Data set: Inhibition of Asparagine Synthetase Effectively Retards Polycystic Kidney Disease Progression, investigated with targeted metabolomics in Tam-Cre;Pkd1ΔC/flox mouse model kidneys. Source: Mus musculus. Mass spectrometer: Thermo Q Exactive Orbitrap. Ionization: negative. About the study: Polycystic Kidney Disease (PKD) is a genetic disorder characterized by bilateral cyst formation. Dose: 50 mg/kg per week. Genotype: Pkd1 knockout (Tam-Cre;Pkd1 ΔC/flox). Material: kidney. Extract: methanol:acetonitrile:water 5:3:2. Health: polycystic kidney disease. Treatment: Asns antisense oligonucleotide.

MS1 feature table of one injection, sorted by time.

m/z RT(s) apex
279.937 33 8.4e4
622.069 33 7.6e4
328.942 33 7.4e4
536.069 33 7.2e4
210.008 33 7.0e4
232.960 33 6.6e4
272.000 33 6.6e4
588.075 33 6.0e4
191.997 33 6.0e4
252.018 33 5.7e4
743.071 33 5.4e4
216.945 34 2.2e5
88.988 34 1.7e5
290.945 34 1.1e5
334.026 34 1.0e5
203.947 34 9.6e4
247.937 34 8.0e4
442.017 34 8.0e4
261.073 34 7.1e4
249.953 34 5.7e4
143.035 34 5.4e4
558.065 34 9.2e4
336.016 34 8.3e4
418.953 34 7.7e4
133.011 34 5.4e4
233.958 34 5.4e4
357.083 34 3.2e5
270.932 34 2.2e5
303.943 34 1.8e5
344.916 34 1.7e5
69.009 34 1.5e5
92.025 34 1.4e5
300.049 34 2.7e5
103.004 34 2.4e5
113.036 34 1.9e5
393.993 34 1.9e5
709.117 34 1.3e5
402.918 34 1.1e5
336.062 34 1.0e5
168.028 34 7.0e4
